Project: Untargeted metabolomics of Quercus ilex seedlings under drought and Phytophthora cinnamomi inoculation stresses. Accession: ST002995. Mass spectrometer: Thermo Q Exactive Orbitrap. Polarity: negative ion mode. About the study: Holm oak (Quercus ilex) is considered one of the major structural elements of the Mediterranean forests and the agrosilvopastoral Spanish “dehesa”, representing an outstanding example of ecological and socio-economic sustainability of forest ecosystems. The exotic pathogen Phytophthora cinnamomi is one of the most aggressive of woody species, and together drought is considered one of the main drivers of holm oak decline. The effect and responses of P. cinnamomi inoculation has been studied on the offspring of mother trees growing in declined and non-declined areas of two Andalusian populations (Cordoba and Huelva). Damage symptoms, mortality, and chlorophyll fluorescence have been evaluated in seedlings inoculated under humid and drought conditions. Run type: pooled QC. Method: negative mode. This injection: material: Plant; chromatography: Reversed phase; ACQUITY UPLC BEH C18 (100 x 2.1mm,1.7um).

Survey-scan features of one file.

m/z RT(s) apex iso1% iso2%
695.286 616 1.6e6 40 -
611.283 616 1.6e6 31 -
471.347 616 1.2e6 31 -
549.283 616 1.2e6 31 32
645.257 616 1.1e6 40 -
277.217 616 7.6e5 - -
553.262 617 2.5e6 26 5
99.926 617 1.1e6 - -
577.268 617 1.8e6 34 -
485.275 618 5.4e6 27 -
101.934 618 3.6e6 - -
249.149 618 3.2e6 15 -
299.259 618 2.9e6 17 -
393.171 618 6.8e6 21 -
461.159 618 2.4e6 22 -
379.155 618 1.5e6 23 -
529.146 618 1.1e6 27 -
144.923 618 3.9e6 - -
279.163 618 2.2e6 13 -
112.982 619 3.9e6 - -
91.004 619 5.0e6 - -
78.959 620 1.8e6 - -
593.272 620 1.5e6 37 9
112.990 621 3.4e6 - -
564.330 621 2.0e6 30 7
723.380 621 2.9e6 34 12
791.367 621 8.0e5 45 -
89.024 621 7.7e5 - -
478.390 621 1.5e6 29 -
476.278 622 1.6e6 27 -
144.923 622 3.9e6 - -
421.187 622 7.8e5 22 -
99.926 622 1.0e6 - -
519.368 623 1.3e6 32 -
101.934 623 3.8e6 - -
78.959 623 1.8e6 - -
587.356 623 1.1e6 33 -
561.327 625 6.9e6 31 7
629.315 625 1.2e6 33 -
175.025 625 8.9e5 - -
699.380 626 3.8e6 33 9
112.421 626 8.0e5 - -
564.330 626 2.6e6 30 7
767.367 626 1.0e6 31 -
397.226 627 4.9e6 22 4
421.226 627 2.1e6 25 4
99.926 627 9.7e5 - -
339.199 627 5.4e6 20 4
101.934 627 3.5e6 - -
476.278 627 2.3e6 23 -
101.934 628 3.6e6 - -
561.327 629 5.4e6 34 6
629.315 629 1.2e6 31 -
441.252 630 2.3e6 20 -
144.923 630 4.0e6 - -
505.301 631 1.2e6 33 -
487.291 631 8.2e5 31 -
699.380 631 5.0e6 34 9
519.368 631 7.6e5 31 -
725.395 631 7.4e5 32 -
767.367 631 1.2e6 37 -
112.989 632 2.7e6 - -
101.934 632 3.5e6 - -
78.959 632 1.8e6 - -
485.278 632 1.2e6 23 -
144.923 633 4.2e6 - -
379.234 634 1.0e6 14 -
271.228 634 8.7e5 20 -
78.959 634 1.8e6 - -
91.004 634 5.2e6 - -
113.554 634 9.2e5 - -
112.990 635 2.9e6 - -
851.515 635 1.1e6 56 15
112.420 635 9.0e5 - -
537.327 635 1.2e6 30 -
112.983 635 7.4e6 - -
634.333 635 8.5e5 29 -
725.395 635 7.9e5 41 -
566.345 636 4.0e6 30 7
113.554 636 8.1e5 - -
478.293 636 7.8e5 26 -
540.330 637 6.6e6 29 5
101.934 637 3.3e6 - -
608.317 637 1.3e6 29 -
587.356 637 1.0e6 32 -
505.301 637 9.8e5 31 -
519.368 637 8.9e5 36 -
112.421 637 7.8e5 - -
326.187 637 4.5e6 11 5
327.179 637 1.0e6 23 -
461.159 637 8.6e5 25 -
452.278 637 1.9e6 22 -
78.959 638 1.8e6 - -
455.352 638 7.6e6 35 6
523.339 638 4.2e6 35 7
501.358 638 2.9e6 32 -
591.327 638 1.7e6 34 -
101.934 639 3.7e6 - -
563.343 639 2.2e6 29 6
481.257 640 6.7e6 24 5
361.166 640 1.4e6 20 -
537.327 640 1.8e6 27 -
549.244 640 9.5e5 25 -
112.421 640 9.2e5 - -
112.989 640 3.0e6 - -
566.345 641 3.8e6 30 -
463.291 641 1.1e6 28 -
271.228 642 1.4e6 16 -
144.923 642 3.9e6 - -
101.934 642 3.5e6 - -
131.944 643 2.0e6 - -
101.934 644 3.4e6 - -
563.343 644 1.7e6 35 -
523.340 644 9.5e5 42 -
507.272 644 9.4e5 28 -
591.327 644 8.5e5 32 -
112.982 644 3.4e6 - -
78.959 645 2.0e6 - -
113.555 645 1.0e6 - -
112.420 645 1.1e6 - -
144.923 647 5.1e6 - -
481.257 648 7.3e6 24 5
555.283 648 2.4e6 27 -
78.959 648 2.0e6 - -
353.215 648 1.9e6 27 5
549.244 648 1.0e6 25 -
131.944 651 1.9e6 - -
483.272 651 3.7e6 21 6
144.923 652 5.1e6 - -
113.989 654 8.3e6 - -
555.283 655 3.1e6 31 6
115.920 655 5.5e6 - -
101.934 655 3.7e6 - -
113.989 656 8.4e6 - -
98.939 656 1.2e6 - -
455.250 656 8.3e5 26 -
396.217 657 2.3e6 24 -
337.205 657 4.6e6 18 -
101.934 657 3.9e6 - -
99.926 657 1.1e6 - -
113.989 658 7.9e6 - -
571.288 658 2.1e6 27 7
407.187 658 9.1e5 25 -
266.919 659 1.1e6 15 -
478.293 659 8.9e5 32 -
101.934 660 3.8e6 - -
112.982 660 2.8e6 - -
102.932 660 1.1e6 - -
483.272 661 2.2e6 21 5
367.231 661 8.4e5 27 -
112.989 661 2.5e6 - -
669.578 662 2.4e6 37 9
755.524 662 1.4e6 49 15
737.565 663 2.5e6 42 11
328.903 663 9.4e5 - -
112.982 663 3.4e6 - -
112.982 663 3.0e6 - -
260.916 663 1.1e6 - -
355.158 663 7.6e5 19 -
377.272 665 3.8e6 23 5
131.944 666 1.9e6 - -
381.231 667 2.4e6 22 5
459.326 667 1.1e6 40 -
441.202 667 5.4e6 27 4
78.959 668 2.2e6 - -
144.923 668 4.5e6 - -
101.934 668 3.9e6 - -
128.949 668 9.1e5 - -
509.287 670 6.8e6 27 5
577.275 670 9.7e5 - -
113.989 670 7.8e6 - -
112.982 670 2.8e6 - -
112.982 671 2.6e6 - -
113.989 673 7.5e6 - -
425.257 673 1.1e6 24 -
144.923 674 4.5e6 - -
101.934 675 3.5e6 - -
112.982 675 2.6e6 - -
391.288 675 1.6e6 - -
113.989 676 7.6e6 - -
101.934 677 3.3e6 - -
129.936 678 7.5e5 - -
173.926 678 1.2e6 - -
101.934 680 3.3e6 - -
112.982 680 2.7e6 - -
113.989 681 7.3e6 - -
101.934 681 2.9e6 - -
101.934 682 3.1e6 - -
144.923 683 3.6e6 - -
101.934 684 3.1e6 - -
112.982 684 2.8e6 - -
113.989 684 7.2e6 - -
144.923 684 3.9e6 - -
505.332 685 1.1e6 42 -
573.319 685 9.5e5 42 -
101.934 686 3.2e6 - -
112.982 686 2.4e6 - -
473.282 688 8.0e5 30 -
99.926 689 1.1e6 - -
144.923 690 3.5e6 - -
321.210 690 1.9e6 18 5
459.326 690 8.0e5 37 -
78.959 691 2.5e6 - -
101.934 693 3.0e6 - -
588.897 694 2.6e6 - -
113.989 694 6.7e6 - -
724.871 695 8.9e5 - -
317.951 695 1.0e6 - -
449.312 696 8.3e5 29 -
144.923 696 3.2e6 - -
112.982 696 2.5e6 - -
112.981 696 2.3e6 - -
113.556 696 8.5e5 - -
112.419 696 8.4e5 - -
113.989 698 6.8e6 - -
112.981 699 2.3e6 - -
452.922 699 6.1e6 - -
112.982 699 2.2e6 - -
113.989 701 6.9e6 - -
91.004 701 4.7e6 - -
101.934 701 2.9e6 - -
78.959 701 2.8e6 - -
385.938 704 7.6e5 - -
144.923 704 3.0e6 - -
101.934 704 2.8e6 - -
113.989 705 6.7e6 - -
91.004 708 4.0e6 3 -
113.989 709 7.0e6 - -
101.934 709 2.5e6 - -
378.918 709 6.6e6 - -
144.923 709 2.9e6 - -
112.982 709 2.2e6 - -
362.940 710 1.7e6 - -
653.583 712 9.3e5 41 -
721.570 712 8.8e5 40 -
113.989 712 7.0e6 - -
520.909 713 3.9e6 - -
78.959 713 3.0e6 - -
113.555 713 8.2e5 - -
112.420 713 8.0e5 - -
112.981 714 2.4e6 - -
656.884 714 1.6e6 - -
446.905 715 4.3e6 - -
78.959 716 3.1e6 - -
144.923 716 2.4e6 - -
491.359 717 2.9e6 35 9
559.346 717 1.1e6 33 -
718.854 718 1.2e6 - -
113.989 720 7.5e6 - -
101.934 720 2.6e6 - -
112.990 721 2.5e6 - -
144.923 721 2.5e6 - -
78.959 722 3.2e6 - -
158.978 722 5.7e6 - -
112.982 722 2.7e6 - -
786.842 723 7.5e5 - -
514.892 724 3.6e6 - -
78.959 726 3.3e6 - -
113.555 726 8.5e5 - -
112.420 726 8.3e5 - -
113.989 727 7.7e6 - -
112.982 727 2.4e6 - -
112.982 728 2.9e6 - -
519.405 728 1.4e6 37 -
473.399 728 8.8e5 28 -
101.934 729 2.5e6 - -
113.989 731 7.6e6 - -
78.959 731 3.3e6 - -
91.004 732 4.6e6 - -
112.982 732 2.4e6 - -
113.989 736 7.8e6 - -
112.982 739 2.6e6 - -
112.982 739 2.6e6 - -
582.880 740 2.4e6 - -
650.867 741 1.8e6 - -
112.982 742 3.1e6 - -
113.989 743 8.3e6 - -
112.981 744 2.7e6 - -
112.990 748 2.7e6 - -
112.981 749 2.8e6 - -
526.875 750 2.2e6 - -
78.959 751 3.8e6 - -
594.863 751 1.1e6 - -
112.982 752 2.8e6 - -
294.953 752 1.6e6 - -
610.826 753 8.0e5 - -
113.555 753 7.5e5 - -
390.901 754 5.1e6 - -
78.959 755 3.8e6 - -
99.006 755 1.2e6 - -
600.829 755 8.7e5 - -
588.847 756 1.2e6 - -
78.959 757 3.6e6 - -
112.982 758 2.9e6 - -
678.814 759 9.8e5 - -
616.844 759 8.1e5 - -
78.959 760 4.2e6 - -
113.555 761 1.0e6 - -
112.420 761 1.0e6 - -
112.981 762 3.0e6 - -
746.802 764 9.0e5 - -
352.903 765 1.8e6 - -
532.841 766 9.2e5 - -
226.966 766 3.6e6 - -
78.959 768 3.6e6 - -
112.420 769 7.9e5 - -
113.555 769 7.8e5 - -
306.919 771 8.4e5 - -
130.944 772 7.3e6 - -
113.555 772 9.5e5 - -
186.939 773 8.9e5 - -
112.982 773 3.5e6 - -
300.931 773 3.0e6 - -
464.853 774 9.1e5 - -
458.888 774 3.4e6 - -
527.446 774 2.4e6 41 8
130.944 774 7.7e6 - -
113.555 775 9.2e5 - -
112.420 775 9.0e5 - -
181.976 775 8.2e5 - -
306.897 775 1.1e6 - -
78.959 776 4.1e6 - -
374.884 776 1.5e6 - -
159.979 776 1.0e6 - -
442.872 776 1.3e6 - -
78.959 778 4.4e6 - -
284.915 779 3.0e6 - -
520.858 779 1.9e6 - -
130.944 782 7.7e6 - -
526.824 782 9.0e5 - -
458.837 782 8.7e5 - -
452.871 783 2.8e6 - -
644.850 783 8.2e5 - -
112.420 783 7.5e5 - -
310.931 784 7.6e6 7 -
316.896 784 4.6e6 - -
576.863 784 1.2e6 - -
508.875 784 1.5e6 16 -
390.849 784 1.2e6 - -
384.884 785 3.8e6 5 -
514.841 785 1.2e6 - -
362.902 785 1.1e6 - -
160.976 785 2.5e6 - -
132.868 785 2.7e6 - -
129.976 785 1.6e6 - -
134.865 785 1.4e6 - -
178.949 785 9.0e5 - -
394.890 785 7.6e5 - -
368.867 786 1.1e6 - -
294.914 786 2.8e6 - -
372.901 786 2.3e6 7 -
440.888 786 2.2e6 9 -
402.884 786 1.3e6 - -
446.854 786 1.3e6 - -
192.928 786 9.1e5 - -
78.959 786 4.9e6 - -
378.867 786 1.5e6 - -
304.913 787 3.0e6 7 -
310.879 787 1.2e6 - -
300.880 787 9.9e5 - -
226.927 787 6.8e6 3 -
248.909 787 6.1e6 - -
130.944 787 7.0e6 - -
334.897 788 1.1e6 - -
527.446 788 1.8e6 41 -
396.866 788 7.4e5 - -
144.904 789 8.0e5 - -
328.880 789 9.3e5 - -
268.907 789 7.9e5 - -
198.922 789 2.6e6 - -
180.862 789 1.3e6 - -
266.910 790 1.3e6 - -
178.865 790 1.1e6 - -
158.928 790 7.6e5 - -
130.944 790 7.0e6 - -
206.972 790 4.4e6 6 -
190.891 790 9.3e5 - -
146.938 790 8.3e5 - -
146.901 790 8.2e5 - -
192.993 790 5.1e6 6 -
208.917 790 2.4e6 - -
200.919 790 1.5e6 14 71
188.894 790 1.0e6 - -
198.936 790 7.9e5 - -
136.872 791 1.8e6 - -
134.875 791 1.6e6 - -
78.959 791 5.5e6 - -
156.929 791 1.1e6 18 14
240.943 791 8.5e5 - -
272.876 791 7.8e5 - -
130.944 791 7.1e6 2 -
154.933 791 1.9e6 - -
264.934 791 1.0e6 - -
204.888 792 1.4e6 - -
110.943 792 8.6e5 - -
206.885 792 7.9e5 - -
78.959 793 6.6e6 - -
112.980 793 6.2e6 - -
346.886 793 1.4e6 - -
78.959 794 7.1e6 - -
